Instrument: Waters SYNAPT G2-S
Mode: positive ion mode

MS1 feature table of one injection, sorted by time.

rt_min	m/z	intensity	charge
14.02	888.728	3.3e2	-
14.04	885.718	6.1e2	-
14.04	656.547	4.9e2	-
14.04	798.633	3.9e2	-
14.04	771.602	5.8e2	-
14.04	945.785	5.7e2	-
14.04	628.604	4.0e2	-
14.04	955.767	3.2e2	-
14.04	746.560	2.9e2	-
14.04	745.597	2.8e2	-
14.04	680.572	2.7e2	-
14.06	903.521	3.9e2	-
14.06	640.625	3.1e2	-
14.06	867.698	2.2e2	-
14.07	910.717	4.6e2	-
14.07	914.580	3.5e2	-
14.07	385.236	2.7e2	-
14.08	747.492	5.6e2	-
14.08	645.546	5.3e2	-
14.08	787.581	5.1e2	-
14.08	913.747	4.2e2	-
14.08	861.541	3.8e2	-
14.08	876.512	3.3e2	-
14.08	929.723	3.2e2	-
14.08	592.500	3.2e2	-
14.08	670.554	3.2e2	-
14.08	659.497	3.1e2	-
14.08	871.580	3.0e2	-
14.08	957.751	2.9e2	-
14.08	952.738	2.8e2	-
14.08	943.761	2.7e2	-
14.09	722.596	5.4e2	-
14.09	652.545	5.0e2	-
14.09	604.597	4.6e2	-
14.09	924.575	4.6e2	-
14.09	171.149	4.1e2	-
14.09	411.307	4.0e2	-
14.09	934.805	3.3e2	-
14.09	643.531	2.7e2	-
14.09	923.518	2.7e2	-
14.09	759.557	2.4e2	-
14.10	934.630	6.1e2	-
14.10	953.750	5.3e2	-
14.10	932.538	4.8e2	-
14.10	672.525	4.6e2	-
14.10	787.597	4.6e2	-
14.10	887.726	4.6e2	-
14.10	597.490	4.2e2	-
14.10	679.565	4.2e2	-
14.10	726.515	4.1e2	-
14.10	533.419	3.8e2	-
14.10	948.506	3.7e2	-
14.10	901.681	3.2e2	-
14.10	854.652	2.8e2	-
14.10	964.795	5.5e2	-
14.10	932.621	5.4e2	-
14.10	901.696	5.0e2	-
14.10	583.322	4.7e2	-
14.10	343.230	4.6e2	-
14.10	479.373	4.3e2	-
14.10	632.493	4.2e2	-
14.10	565.320	4.1e2	-
14.10	788.495	3.7e2	-
14.10	765.634	3.6e2	-
14.10	393.301	3.5e2	-
14.10	955.680	3.3e2	-
14.10	616.495	2.9e2	-
14.10	954.732	2.9e2	-
14.10	827.603	2.8e2	-
14.10	195.124	2.6e2	-
14.10	754.621	2.4e2	-
14.16	883.703	6.0e2	-
14.16	613.551	5.8e2	-
14.16	913.738	5.7e2	-
14.16	710.593	5.5e2	-
14.16	629.478	4.7e2	-
14.16	827.568	4.2e2	-
14.16	627.497	4.0e2	-
14.16	453.358	3.7e2	-
14.16	325.213	3.5e2	-
14.16	835.642	3.2e2	-
14.16	983.724	2.4e2	-
14.17	565.313	6.1e2	-
14.17	793.677	6.0e2	-
14.17	603.461	3.6e2	-
14.17	633.468	3.3e2	-
14.17	333.334	3.2e2	-
14.17	926.712	3.1e2	-
14.17	350.255	2.6e2	-
14.17	794.597	2.4e2	-
14.17	441.298	6.1e2	-
14.17	862.554	5.9e2	-
14.17	295.194	5.7e2	-
14.17	589.482	5.6e2	-
14.17	768.656	5.4e2	-
14.17	943.697	5.0e2	-
14.17	953.733	4.6e2	-
14.17	908.619	4.2e2	-
14.17	850.493	3.8e2	-
14.17	741.640	3.7e2	-
14.17	419.313	3.1e2	-
14.17	565.521	2.9e2	-
14.19	749.510	4.9e2	-
14.19	483.367	4.5e2	-
14.19	584.473	3.6e2	-
14.19	897.682	3.6e2	-
14.19	937.562	3.5e2	-
14.19	617.540	2.5e2	-
14.20	576.506	6.0e2	-
14.20	256.265	4.4e2	-
14.20	833.596	4.0e2	-
14.20	745.595	3.4e2	-
14.20	752.638	3.2e2	-
14.21	603.585	4.5e2	-
14.21	765.643	3.8e2	-
14.21	580.534	3.4e2	-
14.21	664.456	3.3e2	-
14.21	769.593	2.9e2	-
14.22	617.517	4.1e2	-
14.22	932.793	3.4e2	-
14.22	914.587	3.0e2	-
14.22	383.310	3.0e2	-
14.22	136.062	2.8e2	-
14.22	978.781	2.6e2	-
14.23	764.639	4.2e2	-
14.23	889.593	3.9e2	-
14.23	787.490	3.7e2	-
14.24	365.276	5.7e2	-
14.24	864.584	5.4e2	-
14.24	951.724	4.6e2	-
14.24	900.692	4.0e2	-
14.24	241.235	3.8e2	-
14.24	615.534	3.8e2	-
14.24	785.593	3.7e2	-
14.25	787.482	4.8e2	-
14.25	479.373	3.9e2	-
14.25	645.543	3.8e2	-
14.25	827.555	3.7e2	-
14.25	918.744	3.2e2	-
14.25	549.412	2.7e2	-
14.25	853.653	2.6e2	-
14.26	725.509	6.1e2	-
14.26	281.245	4.5e2	-
14.26	950.803	4.4e2	-
14.26	804.605	3.9e2	-
14.26	934.643	3.9e2	1
14.26	890.580	3.7e2	-
14.26	311.295	3.7e2	-
14.26	165.991	3.1e2	-
14.26	906.773	2.9e2	-
14.26	759.573	2.3e2	-
14.27	943.697	5.2e2	-
14.27	871.734	5.0e2	-
14.27	385.312	4.2e2	-
14.27	954.736	4.2e2	-
14.27	839.633	4.0e2	-
14.27	787.603	2.8e2	-
14.28	657.574	6.1e2	-
14.28	605.475	5.7e2	-
14.28	885.711	5.6e2	-
14.28	790.558	4.9e2	-
14.28	883.690	3.8e2	-
14.28	150.113	3.3e2	-
14.28	788.586	3.0e2	-
14.28	908.542	3.0e2	-
14.31	368.425	5.1e2	-
14.31	337.274	4.1e2	-
14.31	799.536	3.1e2	-
14.31	995.755	2.6e2	-
14.31	761.586	5.2e2	-
14.31	591.534	5.0e2	-
14.31	799.569	4.8e2	1
14.31	494.391	4.7e2	-
14.31	826.554	4.5e2	-
14.31	936.562	4.5e2	-
14.31	617.510	4.4e2	-
14.31	884.703	4.3e2	-
14.31	794.610	3.9e2	-
14.31	947.491	3.9e2	-
14.31	964.788	3.8e2	-
14.31	647.558	3.5e2	-
14.31	945.708	3.2e2	-
14.31	901.686	3.2e2	-
14.31	900.675	3.1e2	-
14.31	629.603	3.0e2	-
14.31	747.491	2.9e2	-
14.31	333.335	2.9e2	-
14.31	684.579	2.3e2	-
14.32	602.586	5.8e2	-
14.32	491.374	3.9e2	-
14.32	670.557	3.5e2	-
14.32	790.653	3.4e2	-
14.32	801.582	2.9e2	-
14.32	616.501	2.5e2	-
14.32	933.631	2.2e2	-
14.32	768.667	6.0e2	-
14.32	860.532	5.8e2	-
14.32	945.783	5.7e2	1
14.32	124.965	5.7e2	-
14.32	953.732	5.4e2	-
